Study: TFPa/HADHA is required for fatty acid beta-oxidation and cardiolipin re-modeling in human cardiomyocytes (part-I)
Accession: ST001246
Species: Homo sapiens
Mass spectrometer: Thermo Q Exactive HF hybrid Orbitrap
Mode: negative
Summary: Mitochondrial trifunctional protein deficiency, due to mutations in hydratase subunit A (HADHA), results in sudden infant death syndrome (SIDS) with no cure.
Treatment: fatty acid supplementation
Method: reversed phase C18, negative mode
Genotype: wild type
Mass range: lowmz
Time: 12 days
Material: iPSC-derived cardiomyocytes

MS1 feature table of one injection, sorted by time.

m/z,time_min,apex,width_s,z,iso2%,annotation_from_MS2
778.5985,5.73,2.4e6,5,1,13,C40H82NO7P [M+CH3COO]-
870.6243,5.73,2.3e6,4,1,16,PC 38:3; C46H86NO8P [M+CH3COO]-
852.6135,5.73,1.5e6,4,1,-,C46H84NO7P [M+CH3COO]-
776.5611,5.76,7.7e6,4,1,12,C45H80NO7P [M-H]-
804.6137,5.76,5.9e6,5,1,13,
790.5979,5.76,1.9e6,4,1,12,
674.5137,5.76,4.5e6,4,1,12,C37H74NO7P [M-H]-
586.4979,5.80,6.0e6,4,1,29,
610.5421,5.81,2.7e7,4,1,9,Cer 35:1;O2; C35H69NO3 [M+CH3COO]-
596.5266,5.81,2.2e7,4,1,10,C36H70NO5-
613.5166,5.81,7.5e6,4,1,9,
550.5205,5.81,1.8e6,5,1,8,
710.5042,5.81,1.5e6,4,1,13,
854.6292,5.81,1.1e6,4,1,16,
584.5264,5.82,1.0e6,4,1,-,
700.5297,5.84,2.3e7,5,1,10,C39H76NO7P [M-H]-
100.9323,5.85,1.9e6,6,-,-,
768.5557,5.86,5.6e6,5,1,-,PE 38:3; C43H80NO8P [M-H]-
158.9745,5.86,2.9e6,10,-,-,
750.5452,5.87,1.4e8,3,1,12,C43H77NO7P-
776.5610,5.87,8.2e6,4,1,15,C45H80NO7P [M-H]-
187.6362,5.87,1.5e6,3,2,-,
726.5455,5.90,9.7e6,9,1,11,C41H78NO7P [M-H]-
817.6456,5.93,1.8e6,4,1,14,C43H87N2O6P [M+CH3COO]-
609.5581,5.94,2.1e6,4,-,-,C37H73N2O4-
595.5425,5.94,2.1e6,4,1,8,
820.6089,5.96,5.9e6,4,1,14,PC 34:0; C42H84NO8P [M+CH3COO]-
806.5930,5.96,1.9e6,4,1,16,
869.6766,6.00,1.9e6,4,1,20,C49H94N2O8P-
846.6242,6.03,1.5e7,5,1,14,PC 36:1; C44H86NO8P [M+CH3COO]-
794.5718,6.03,1.3e7,5,1,14,PE 40:4; C45H82NO8P [M-H]-
609.5580,6.03,6.9e6,4,1,9,C37H73N2O4-
832.6089,6.03,4.2e6,6,1,13,
768.5559,6.04,9.5e6,4,1,12,PE 38:3; C43H80NO8P [M-H]-
595.5425,6.04,3.2e6,5,1,10,C36H71N2O4-
239.0594,6.07,1.4e6,4,-,-,
158.9745,6.08,1.5e6,6,-,-,
100.9323,6.08,1.2e6,8,-,-,
718.5403,6.10,1.2e7,4,1,12,PE 34:0; C39H78NO8P [M-H]-
675.5212,6.10,2.4e6,4,1,12,
409.4052,6.10,2.1e6,4,1,5,
661.5057,6.10,1.4e6,4,1,11,
601.5169,6.14,1.2e6,5,-,-,
624.5577,6.16,1.4e7,4,1,9,C36H71NO3 [M+CH3COO]-
610.5420,6.16,1.1e7,5,1,10,C37H72NO5-
627.5324,6.16,3.6e6,5,1,9,
600.5134,6.16,2.9e6,5,-,-,
701.5371,6.16,1.2e6,5,1,9,
744.5561,6.18,3.4e7,4,1,11,
752.5608,6.18,8.4e6,5,1,14,C43H80NO7P [M-H]-
100.9323,6.18,1.9e6,6,-,-,
491.3596,6.19,3.7e6,12,-,-,
608.5632,6.19,3.1e6,3,1,-,
594.5473,6.19,3.0e6,3,1,10,
770.5716,6.19,2.8e6,5,1,13,PE 38:2; C43H82NO8P [M-H]-
449.3125,6.19,1.8e6,12,1,6,
344.1354,6.19,1.1e6,21,-,-,
100.9323,6.21,2.1e6,2,-,-,
637.5057,6.22,1.1e6,4,1,9,
100.9323,6.24,2.7e6,2,-,-,
651.5214,6.24,2.1e6,5,1,8,
100.9323,6.30,2.3e6,3,-,-,
663.5215,6.30,1.0e6,4,1,12,
778.5768,6.31,2.3e7,5,1,14,C45H81NO7P-
677.5371,6.31,1.3e6,4,1,9,
492.3623,6.31,1.0e6,6,-,-,
752.5610,6.34,2.6e6,5,1,-,C43H80NO7P [M-H]-
806.6294,6.36,1.2e6,5,1,14,C42H86NO7P [M+CH3COO]-
609.5580,6.40,6.7e7,5,1,10,C37H73N2O4-
623.5737,6.40,6.1e7,4,1,9,C38H75N2O4-
626.5483,6.40,1.8e7,5,1,8,
599.5296,6.40,1.4e7,5,1,30,
723.5359,6.40,4.6e6,5,1,19,
563.5522,6.41,6.7e6,4,1,9,C36H71N2O2-
529.4628,6.41,1.4e6,4,1,-,
127.0001,6.41,1.0e6,4,-,-,
702.5453,6.43,6.5e6,4,1,-,C39H78NO7P [M-H]-
780.5925,6.43,2.6e6,4,1,13,
158.9745,6.46,3.9e6,25,-,-,
728.5612,6.47,1.3e7,5,1,12,C41H79NO7P-
423.4210,6.47,7.9e6,4,1,6,
100.9323,6.49,2.3e6,2,-,-,
796.5873,6.51,4.1e6,5,1,13,PE 40:3; C45H84NO8P [M-H]-
100.9324,6.54,1.3e6,5,-,-,
871.6925,6.55,1.2e7,5,1,15,C49H96N2O8P-
857.6768,6.55,4.4e6,5,1,14,C48H94N2O8P-
127.0001,6.56,1.0e6,4,-,-,
754.5768,6.57,1.8e6,8,-,-,C43H82NO7P [M-H]-
845.6766,6.58,4.7e6,5,1,13,
831.6613,6.58,1.8e6,6,1,17,
685.5420,6.61,1.1e6,5,1,15,
623.5738,6.61,1.9e6,5,1,9,
637.5895,6.61,1.7e6,4,1,13,C39H77N2O4-
529.4628,6.63,2.8e7,4,1,8,
127.0001,6.68,1.2e6,2,-,-,
627.5213,6.71,3.3e6,4,1,11,
640.5642,6.72,2.1e6,5,1,11,
613.5451,6.72,1.3e6,5,1,32,
637.5896,6.73,3.1e6,5,1,11,C39H77N2O4-
623.5739,6.73,3.1e6,5,1,-,C38H75N2O4-
703.5528,6.76,1.0e7,4,1,13,
653.5371,6.76,6.1e6,4,1,10,
689.5371,6.76,5.9e6,4,1,11,
100.9323,6.76,3.6e6,9,-,-,
639.5212,6.76,2.3e6,4,1,9,
679.5083,6.76,1.6e6,4,1,35,
772.5875,6.76,1.5e6,6,1,13,PE 38:1; C43H84NO8P [M-H]-
127.0001,6.76,1.4e6,5,-,-,
146.9649,6.76,1.1e6,11,-,-,
127.0001,6.79,1.1e6,2,-,-,
780.5927,6.80,4.6e6,5,1,15,C45H84NO7P [M-H]-
844.6447,6.80,9.9e5,5,-,-,
679.5527,6.81,1.5e6,8,1,11,
652.5893,6.83,1.6e6,5,1,11,
655.5642,6.84,1.7e6,4,1,11,
638.5734,6.84,1.5e6,4,1,-,
628.5448,6.84,1.2e6,5,1,37,
100.9324,6.86,2.8e6,5,-,-,
437.4365,6.86,1.6e6,4,1,6,
704.6209,6.91,3.1e6,4,1,11,
707.5957,6.91,3.0e6,5,1,11,
680.5775,6.91,2.9e6,5,-,-,
690.6051,6.91,2.1e6,5,1,12,C43H80NO5-
681.5800,6.93,2.1e6,5,1,23,
146.9649,7.00,1.3e6,6,-,-,
637.5896,7.06,4.0e7,3,1,10,C39H77N2O4-
141.0158,7.06,6.3e6,95,-,-,
591.5838,7.06,5.0e6,4,1,9,C38H75N2O2-
651.6052,7.07,4.1e7,3,1,11,C40H79N2O4-
654.5799,7.07,1.5e7,6,1,11,
627.5608,7.07,1.4e7,5,1,30,
751.5673,7.07,4.7e6,6,1,18,
756.5924,7.07,2.1e6,4,1,-,
127.0001,7.14,1.6e6,21,-,-,
158.9745,7.15,5.1e6,33,1,1,
146.9649,7.15,1.2e6,3,-,-,
100.9323,7.16,3.3e6,5,-,-,
873.7081,7.23,4.9e6,5,1,15,
451.4522,7.23,4.9e6,4,1,5,
859.6924,7.23,2.4e6,5,1,15,
367.2441,7.29,1.5e6,13,-,-,
100.9324,7.31,2.6e6,3,-,-,
146.9649,7.31,1.2e6,9,-,-,
127.0001,7.32,1.6e6,4,-,-,
655.5528,7.35,1.1e6,4,1,13,
100.9323,7.40,3.4e6,8,-,-,
681.5684,7.40,1.1e6,5,1,12,
127.0001,7.41,1.9e6,6,-,-,
706.6366,7.45,1.4e7,4,1,13,
692.6208,7.45,1.0e7,4,1,13,C43H82NO5-
682.5924,7.45,8.1e6,5,-,-,
709.6113,7.45,7.4e6,5,1,13,
684.5923,7.45,3.2e6,5,1,9,
806.5982,7.45,2.0e6,4,1,18,
646.6141,7.45,1.1e6,4,-,-,C42H80NO3-
683.5954,7.49,5.5e6,6,-,-,
680.6207,7.49,4.7e6,4,1,13,C40H79NO3 [M+CH3COO]-
666.6051,7.49,3.5e6,4,1,11,C41H80NO5-
656.5764,7.52,3.0e6,5,1,34,
690.6416,7.52,1.1e6,5,1,-,
664.6259,7.53,1.0e6,5,1,-,
127.0001,7.59,2.0e6,13,-,-,
465.4678,7.59,1.0e6,5,1,6,
146.9649,7.63,1.4e6,9,-,-,
100.9324,7.70,4.2e6,38,-,-,
115.9195,7.70,9.9e5,9,-,-,
141.0158,7.80,7.8e6,42,-,-,
115.9195,7.82,1.0e6,6,-,-,
146.9649,7.85,1.6e6,19,-,-,
367.2441,7.94,2.2e6,35,1,32,
115.9195,7.94,1.1e6,8,-,-,
479.4836,7.95,2.9e6,4,1,7,
127.0001,7.99,2.3e6,20,-,-,
127.0001,8.02,2.4e6,9,-,-,
134.8935,8.10,1.1e6,3,-,-,
684.6075,8.11,2.3e6,4,1,40,
711.6270,8.11,2.2e6,3,1,14,
100.9323,8.13,2.4e6,5,-,-,
708.6522,8.15,1.0e7,5,1,12,Cer 42:1;O2; C42H83NO3 [M+CH3COO]-
694.6363,8.15,7.2e6,5,1,13,C43H84NO5-
692.6571,8.17,2.4e6,3,1,-,C44H86NO4-
678.6413,8.17,1.7e6,4,1,14,
723.4800,8.18,8.1e6,5,2,-,
505.3754,8.18,5.0e6,9,1,-,
463.3284,8.18,2.6e6,9,1,-,
358.1513,8.18,1.6e6,9,1,-,
491.3597,8.21,4.4e6,10,1,7,
449.3126,8.21,2.1e6,14,1,-,
344.1355,8.21,1.4e6,14,1,-,
100.9323,8.23,2.5e6,4,-,-,
134.8935,8.25,1.2e6,2,-,-,
100.9323,8.34,3.9e6,12,-,-,
141.0158,8.35,8.8e6,32,-,-,
367.2441,8.36,1.7e6,15,-,-,
146.9649,8.36,1.1e6,12,-,-,
115.9194,8.36,1.0e6,4,-,-,
724.4877,8.52,3.8e6,6,2,-,
737.4956,8.55,1.4e6,6,2,-,
134.8935,8.59,1.1e6,3,-,-,
115.9195,8.65,1.1e6,5,-,-,
100.9323,8.66,4.4e6,16,-,-,
127.0001,8.66,3.0e6,38,-,-,
146.9649,8.66,1.2e6,11,-,-,
115.9195,8.73,1.1e6,6,-,-,
863.6939,8.80,1.6e6,4,1,22,
100.9323,8.82,3.1e6,4,-,-,
725.4957,8.83,1.4e6,6,2,-,
738.5036,8.88,1.0e6,6,2,-,
134.8935,8.88,1.2e6,2,-,-,
127.0001,8.90,2.8e6,7,-,-,
115.9194,8.96,1.1e6,3,-,-,
146.9649,8.99,1.2e6,9,-,-,
115.9195,8.99,1.1e6,7,-,-,
141.0158,9.03,1.1e7,41,-,-,
127.0001,9.03,3.3e6,7,-,-,
127.0001,9.07,3.2e6,2,-,-,
127.0001,9.20,3.2e6,10,-,-,
146.9649,9.26,1.3e6,12,-,-,
127.0001,9.27,3.4e6,4,-,-,
112.9844,9.31,1.1e6,12,-,-,
367.2441,9.32,2.7e6,67,-,-,
115.9195,9.32,1.3e6,3,-,-,
146.9649,9.32,1.1e6,5,-,-,
127.0001,9.41,3.6e6,4,-,-,
112.9844,9.43,1.1e6,2,-,-,
127.0001,9.48,3.6e6,4,-,-,
112.9844,9.50,1.0e6,4,-,-,
112.9844,9.53,9.9e5,2,-,-,
127.0001,9.61,4.1e6,9,-,-,
115.9195,9.61,1.3e6,4,-,-,
112.9844,9.63,1.1e6,7,-,-,
127.0001,9.69,3.7e6,3,-,-,
115.9195,9.74,1.2e6,10,-,-,
100.9323,9.75,5.1e6,68,-,-,
127.0001,9.75,3.9e6,7,-,-,
112.9844,9.80,1.1e6,2,1,-,
112.9844,9.84,1.1e6,7,-,-,
115.9195,9.91,1.2e6,9,-,-,
115.9195,9.95,1.1e6,4,-,-,
127.0001,9.96,4.3e6,11,-,-,
112.9844,9.96,1.2e6,8,-,-,
127.0001,10.04,4.3e6,7,-,-,
115.9195,10.04,1.3e6,4,-,-,
115.9195,10.07,1.0e6,2,-,-,
115.9196,10.13,1.1e6,4,-,-,
127.0001,10.18,4.5e6,2,-,-,
146.9649,10.21,3.9e6,11,-,-,
112.9847,10.21,1.3e6,3,-,-,
127.0001,10.23,4.8e6,6,-,-,
202.9868,10.24,1.5e6,204,-,-,
112.9844,10.26,1.4e6,6,-,-,
217.0025,10.31,2.4e6,285,-,-,
100.9323,10.32,3.5e6,6,-,-,
127.0001,10.35,5.0e6,4,-,-,
112.9844,10.35,1.5e6,4,-,-,
505.3755,10.38,6.7e6,53,1,7,
463.3284,10.38,3.4e6,49,1,-,
115.9195,10.41,1.2e6,3,-,-,
112.9844,10.45,1.4e6,6,-,-,
100.9324,10.46,5.1e6,14,-,-,
127.0001,10.53,4.8e6,17,-,-,
146.9649,10.53,2.9e6,4,-,-,
112.9844,10.63,1.5e6,11,-,-,
141.0158,10.66,1.4e7,95,-,-,
112.9844,10.69,1.8e6,10,-,-,
141.0158,10.70,1.5e7,46,-,-,
127.0001,10.74,5.8e6,21,-,-,
100.9324,10.74,3.8e6,6,-,-,
112.9844,10.89,1.4e6,6,-,-,
159.9746,10.96,1.0e6,15,1,-,
115.9196,10.99,1.2e6,3,-,-,
115.9195,11.02,1.6e6,7,-,-,
146.9649,11.07,3.2e6,6,-,-,
112.9844,11.08,1.6e6,12,-,-,
127.0001,11.10,5.0e6,24,-,-,
112.9846,11.10,1.4e6,4,-,-,
492.3623,11.14,1.1e6,47,-,-,
115.9195,11.15,1.3e6,1,-,-,
146.9649,11.17,2.3e6,10,-,-,
115.9194,11.17,1.5e6,2,-,-,
159.9746,11.28,1.1e6,12,1,-,
369.2408,11.28,1.0e6,25,-,-,
101.9325,11.28,1.0e6,14,-,-,
112.9844,11.34,1.5e6,6,-,-,
367.2441,11.35,2.8e6,49,1,-,
158.9745,11.37,1.1e7,47,1,-,
100.9324,11.37,7.1e6,47,-,-,
115.9195,11.37,1.7e6,4,-,-,
159.9746,11.37,1.3e6,11,-,-,
115.9196,11.41,1.1e6,3,-,-,
112.9847,11.42,1.3e6,3,-,-,
127.0001,11.42,4.6e6,3,-,-,
112.9844,11.45,1.4e6,7,-,-,
127.0001,11.50,4.9e6,5,-,-,
112.9844,11.55,1.9e6,7,-,-,
127.0001,11.58,7.2e6,6,1,-,
244.0645,11.58,5.2e6,7,-,-,
230.0487,11.58,2.8e6,7,1,6,
112.9844,11.58,2.0e6,7,-,-,
358.1513,11.58,1.4e6,20,-,-,
391.2886,11.60,3.5e7,21,1,-,
377.2729,11.60,1.6e7,124,1,3,
184.0428,11.60,3.0e6,6,1,11,
127.0001,11.62,6.3e6,6,-,-,
146.9649,11.66,2.1e6,11,-,-,
491.3597,11.67,2.8e6,22,-,-,
146.9649,11.83,1.6e6,4,-,-,
101.9325,11.84,1.1e6,16,-,-,
159.9746,11.96,1.3e6,21,-,-,
101.9325,11.99,1.2e6,8,-,-,
367.2441,12.00,3.9e6,31,-,-,
115.9197,12.06,2.0e6,3,-,-,
139.0059,12.11,1.9e6,20,-,-,
369.2409,12.11,1.4e6,30,1,-,
101.9325,12.11,1.4e6,10,-,-,
393.2849,12.11,1.1e6,24,1,-,
116.9273,12.17,1.0e6,6,-,-,
146.9649,12.28,3.3e6,35,-,-,
115.9195,12.28,2.4e6,2,-,-,
101.9325,12.28,1.3e6,7,-,-,
115.9195,12.31,2.3e6,3,-,-,
159.9746,12.31,1.6e6,23,-,-,
116.9273,12.31,1.1e6,5,-,-,
1025.9648,12.34,4.0e6,2,1,31,
127.0004,12.35,1.2e6,3,1,-,
139.0059,12.39,2.6e6,4,-,-,
159.9746,12.39,1.8e6,4,-,-,
116.9273,12.39,1.2e6,3,-,-,
139.0059,12.46,2.5e6,12,-,-,
283.2643,12.49,1.2e7,43,1,-,
255.2329,12.49,9.5e6,43,1,-,
433.3355,12.49,8.9e6,25,1,-,
293.1759,12.49,1.9e6,37,-,-,
286.1116,12.50,1.1e6,38,-,-,
101.9325,12.52,1.9e6,13,-,-,
116.9273,12.52,1.4e6,8,-,-,
156.9800,12.53,1.4e6,19,-,-,
115.9195,12.54,4.9e6,5,-,-,
134.8935,12.58,1.4e6,3,-,-,
288.0307,12.61,6.0e6,23,1,3,
101.9326,12.61,3.0e6,2,-,-,
100.9323,12.64,3.0e7,14,-,-,
115.9195,12.64,7.9e6,6,-,-,
243.9529,12.64,2.3e6,10,-,-,
134.8935,12.64,1.4e6,5,-,-,
116.9196,12.64,9.9e5,10,1,-,
159.9746,12.65,4.8e6,9,1,-,
102.9307,12.65,1.2e6,12,-,-,
134.0461,12.65,1.2e6,13,1,-,
158.9745,12.67,4.5e7,15,1,3,
115.9195,12.67,7.2e6,2,-,-,
287.9944,12.67,4.3e6,20,-,-,
101.9325,12.67,4.1e6,4,-,-,
116.9273,12.67,2.8e6,11,-,-,
156.9801,12.67,2.2e6,10,1,12,
419.3201,12.67,1.9e6,57,1,-,
258.9007,12.67,1.3e6,9,-,-,
200.8583,12.67,1.3e6,10,-,-,
244.0645,12.68,3.1e6,5,1,5,
184.0428,12.68,1.5e6,5,1,-,
101.9325,12.69,3.7e6,6,-,-,
112.9844,12.69,2.3e6,1,-,-,
230.0488,12.69,1.5e6,4,1,-,
291.0075,12.70,4.8e6,2,1,-,
276.9917,12.70,4.6e6,2,1,-,
358.9951,12.70,4.2e6,1,1,-,
344.9792,12.70,3.3e6,2,-,-,
373.0106,12.70,2.8e6,2,-,-,
426.9824,12.70,2.1e6,1,-,-,
440.9980,12.70,2.1e6,1,-,-,
262.9762,12.70,2.0e6,2,-,-,
194.9880,12.70,1.3e6,2,-,-,
508.9855,12.70,1.3e6,1,-,-,
412.9669,12.70,1.1e6,1,-,-,
494.9702,12.70,1.1e6,1,-,-,
330.9636,12.70,1.1e6,1,-,-,
141.0158,12.71,6.6e7,2,1,1,
223.0196,12.71,3.3e6,2,-,-,
305.0231,12.71,2.7e6,2,-,-,
209.0039,12.71,2.6e6,2,-,-,
217.0025,12.71,2.5e6,2,-,-,
202.9868,12.71,1.0e6,2,-,-,
127.0001,12.71,1.8e7,2,1,1,
234.9755,12.71,1.6e6,3,1,42,
156.9801,12.72,1.4e6,4,-,-,
114.9351,12.74,2.1e6,5,-,-,
146.9649,12.85,2.3e6,8,-,-,
127.0003,12.92,1.2e6,3,-,-,
